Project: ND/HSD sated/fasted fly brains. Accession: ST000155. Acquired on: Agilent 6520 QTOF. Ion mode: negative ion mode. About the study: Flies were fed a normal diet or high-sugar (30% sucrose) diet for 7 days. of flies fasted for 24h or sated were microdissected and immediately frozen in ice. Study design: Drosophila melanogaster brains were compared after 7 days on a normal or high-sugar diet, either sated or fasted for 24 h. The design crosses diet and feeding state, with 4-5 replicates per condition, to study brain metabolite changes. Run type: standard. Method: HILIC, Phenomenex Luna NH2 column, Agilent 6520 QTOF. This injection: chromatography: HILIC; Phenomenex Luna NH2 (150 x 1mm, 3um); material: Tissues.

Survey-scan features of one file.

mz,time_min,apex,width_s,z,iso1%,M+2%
1040.039,0.15,2.7e4,4,1,25,5
983.991,0.15,1.6e3,13,-,-,-
210.925,0.42,2.6e3,70,-,-,-
335.899,0.44,1.6e3,12,-,-,-
337.898,0.50,1.6e3,52,-,-,-
288.911,1.05,1.4e3,23,-,-,-
248.973,1.10,4.2e3,73,-,-,-
210.924,1.28,2.5e3,25,-,-,-
270.882,1.28,1.6e3,38,-,-,-
270.879,1.55,1.4e3,15,-,-,-
688.421,1.62,1.8e3,8,1,59,-
247.047,1.62,1.7e3,44,-,-,-
595.542,1.63,1.4e3,10,1,48,-
623.572,1.67,2.3e3,10,1,43,-
599.528,1.67,2.2e3,9,-,-,-
563.552,1.67,1.5e3,10,-,-,-
336.327,1.70,3.0e4,10,1,26,4
242.176,1.70,3.4e3,10,-,-,-
585.342,1.70,2.1e3,10,1,35,-
426.358,1.72,2.1e4,9,1,28,12
366.336,1.72,7.8e3,8,1,29,-
59.015,1.72,6.1e3,10,-,-,-
396.348,1.72,3.7e3,9,1,31,-
356.333,1.72,2.2e3,11,1,27,-
308.296,1.72,1.7e3,8,-,-,-
402.313,1.73,6.2e3,8,1,28,-
350.306,1.73,1.6e3,8,1,33,-
267.108,1.77,1.4e3,6,-,-,-
286.911,1.82,4.5e3,15,-,-,-
288.908,1.82,2.0e3,17,-,-,-
310.901,1.82,1.7e3,15,-,-,-
364.887,1.83,1.5e3,15,-,-,-
247.043,1.85,3.7e3,10,-,-,-
141.016,1.88,2.2e3,26,-,-,-
233.924,1.88,2.1e3,16,-,-,-
234.924,1.88,1.7e3,16,-,-,-
232.924,1.90,1.2e4,17,-,-,-
325.019,1.90,1.7e3,14,-,-,-
121.029,1.90,1.5e3,22,-,-,-
210.923,1.92,1.8e3,14,-,-,-
176.982,1.92,1.5e3,19,-,-,-
165.020,1.92,1.4e3,12,-,-,-
292.890,1.93,3.2e3,14,-,-,-
156.947,1.97,1.9e3,51,-,-,-
599.528,1.98,3.5e3,31,-,-,-
571.496,1.98,2.4e3,30,-,-,-
688.422,2.00,4.8e3,23,1,52,19
404.309,2.00,2.4e3,29,-,-,-
623.572,2.00,2.1e3,28,-,-,-
402.314,2.02,5.0e3,32,-,-,-
601.528,2.02,1.8e3,27,1,40,-
600.530,2.05,1.6e3,26,-,-,-
427.361,2.12,3.9e3,34,-,-,-
210.919,2.12,1.6e3,23,-,-,-
242.176,2.13,2.6e3,26,1,21,-
563.551,2.13,2.5e3,35,-,-,-
627.558,2.13,2.1e3,30,-,-,-
267.108,2.17,1.9e3,30,-,-,-
535.520,2.17,1.6e3,24,-,-,-
366.337,2.18,9.4e3,31,1,30,-
253.093,2.20,8.4e3,29,1,25,-
356.333,2.20,4.3e3,21,-,-,-
308.295,2.22,4.0e3,22,-,-,-
336.327,2.23,6.9e4,22,1,25,5
334.311,2.23,1.6e3,23,-,-,-
193.040,2.25,1.6e3,20,-,-,-
205.159,2.38,2.0e3,36,-,-,-
997.014,2.43,3.5e3,19,-,-,-
123.011,2.43,2.0e3,22,-,-,-
171.138,2.45,1.6e3,35,-,-,-
172.957,2.47,6.0e4,13,-,-,-
136.936,2.47,1.2e4,12,-,-,-
254.905,2.47,1.9e3,16,-,-,-
137.936,2.47,1.4e3,13,-,-,-
154.947,2.48,4.8e4,13,-,-,-
292.891,2.48,9.2e3,11,-,-,-
232.924,2.48,8.9e3,12,-,-,-
186.973,2.48,8.0e3,12,-,-,-
173.957,2.48,6.4e3,13,-,-,-
174.956,2.48,5.5e3,12,-,-,-
155.946,2.48,5.5e3,13,-,-,-
156.946,2.48,4.6e3,13,-,-,-
168.963,2.48,3.6e3,11,1,16,13
352.859,2.48,2.5e3,14,-,-,-
176.929,2.48,1.7e3,19,-,-,-
294.889,2.48,1.5e3,10,-,-,-
119.036,2.50,1.7e4,22,1,10,-
996.011,2.50,1.5e4,21,-,-,-
956.976,2.50,6.1e3,15,-,-,-
968.001,2.50,4.7e3,15,-,-,-
150.934,2.50,4.2e3,14,-,-,-
310.901,2.50,3.9e3,11,1,22,23
194.939,2.50,3.7e3,17,-,-,-
152.931,2.50,3.2e3,28,-,-,-
352.855,2.50,3.1e3,11,1,33,-
1002.925,2.50,2.8e3,18,1,19,-
293.890,2.50,2.3e3,10,-,-,-
983.995,2.50,2.2e3,15,-,-,-
294.891,2.50,2.0e3,11,-,-,-
727.993,2.50,1.9e3,14,1,18,-
285.046,2.50,1.5e3,12,-,-,-
233.923,2.50,1.5e3,12,-,-,-
314.878,2.50,1.4e3,13,-,-,-
234.923,2.50,1.4e3,12,-,-,-
311.201,2.52,1.9e4,7,1,21,-
370.868,2.52,3.0e3,11,1,25,-
274.880,2.52,1.8e3,12,-,-,-
270.880,2.52,1.8e3,31,-,-,-
233.044,2.52,1.5e3,9,-,-,-
312.204,2.53,4.2e3,6,-,-,-
966.001,2.55,3.1e4,15,1,77,-
955.972,2.55,2.8e4,15,-,-,-
999.921,2.55,1.1e4,25,-,-,-
1001.920,2.55,1.1e4,22,-,-,-
957.970,2.55,1.1e4,15,-,-,-
705.991,2.55,3.7e3,35,-,-,-
336.898,2.55,3.4e3,14,1,26,22
258.921,2.55,2.3e3,17,-,-,-
1033.988,2.55,2.3e3,28,1,32,-
161.027,2.57,1.5e3,7,-,-,-
358.878,2.57,1.5e3,15,-,-,-
982.993,2.60,1.1e4,20,-,-,-
235.180,2.60,4.6e3,8,-,-,-
1015.985,2.60,2.6e3,16,-,-,-
940.002,2.60,1.5e3,14,-,-,-
208.097,2.62,1.5e4,5,-,-,-
417.244,2.62,2.6e3,5,-,-,-
1000.924,2.62,2.3e3,26,-,-,-
958.972,2.62,2.1e3,15,-,-,-
233.154,2.63,1.1e4,4,1,18,-
212.074,2.63,1.6e3,15,-,-,-
208.933,2.80,2.8e3,9,-,-,-
728.559,2.85,1.6e3,8,1,57,-
797.514,2.90,2.9e3,7,1,59,19
192.902,2.90,1.6e3,143,-,-,-
635.409,3.00,7.1e3,7,1,44,10
473.306,3.05,8.6e3,7,1,37,8
210.924,3.07,2.6e3,100,-,-,-
286.911,3.07,2.2e3,21,-,-,-
247.047,3.07,1.6e3,21,-,-,-
579.348,3.10,1.4e3,8,1,53,-
156.947,3.12,1.9e3,44,-,-,-
1040.039,3.13,3.3e4,4,1,25,-
261.059,3.13,1.6e3,5,-,-,-
247.046,3.43,2.0e3,7,-,-,-
208.070,3.45,1.6e3,80,-,-,-
285.099,3.47,1.9e3,86,-,-,-
336.896,3.57,2.7e3,16,-,-,-
247.048,3.65,1.4e3,6,-,-,-
176.981,3.75,1.4e3,13,-,-,-
248.972,3.78,5.4e3,130,-,-,-
194.941,3.78,2.0e3,10,-,-,-
156.947,3.78,1.5e3,144,-,-,-
247.043,3.82,1.7e3,10,-,-,-
437.257,3.83,3.9e3,15,1,27,-
270.880,3.83,1.6e3,70,-,-,-
351.221,3.85,2.0e3,15,1,26,-
395.247,3.85,1.6e3,15,-,-,-
421.226,3.88,1.4e4,14,1,22,-
321.210,3.88,1.8e3,14,1,30,-
1040.039,3.93,2.6e4,4,1,25,6
691.978,3.93,2.3e3,7,-,-,-
984.000,3.93,1.5e3,34,-,-,-
391.252,3.93,1.4e3,12,-,-,-
381.230,3.95,1.6e3,19,1,28,-
415.187,3.97,2.8e3,12,-,-,-
193.054,3.97,1.4e3,55,-,-,-
307.194,3.98,2.6e3,15,1,15,-
337.205,4.02,1.7e3,15,-,-,-
409.226,4.05,2.2e3,14,1,29,-
247.048,4.05,1.5e3,34,-,-,-
293.179,4.07,6.2e3,13,1,14,7
292.890,4.17,1.5e3,53,-,-,-
279.165,4.20,1.6e3,11,-,-,-
349.205,4.23,2.7e3,15,-,-,-
285.100,4.23,1.7e3,14,-,-,-
339.199,4.30,2.8e3,19,-,-,-
176.983,4.30,1.4e3,71,-,-,-
265.147,4.33,6.1e3,17,-,-,-
653.301,4.33,2.6e3,20,-,-,-
367.359,4.37,1.5e3,18,-,-,-
499.149,4.38,1.5e3,17,-,-,-
325.184,4.42,8.5e3,19,1,24,8
210.924,4.52,2.4e3,5,-,-,-
247.045,4.53,1.7e3,21,-,-,-
311.168,4.55,6.4e3,18,1,24,-
258.922,4.55,1.8e3,10,-,-,-
485.134,4.55,1.4e3,12,1,37,-
1040.037,4.62,3.1e4,4,1,26,5
691.975,4.62,2.2e3,5,-,-,-
983.995,4.62,1.8e3,6,-,-,-
261.059,4.62,1.5e3,7,-,-,-
120.039,4.62,1.4e3,8,-,-,-
210.926,4.67,2.0e3,24,-,-,-
311.295,4.77,2.2e3,20,1,25,-
297.152,4.78,2.5e3,20,1,30,-
247.043,4.93,1.5e3,9,-,-,-
285.099,5.03,1.8e3,78,-,-,-
284.267,5.13,1.5e4,23,-,-,-
379.251,5.15,2.5e3,21,1,32,20
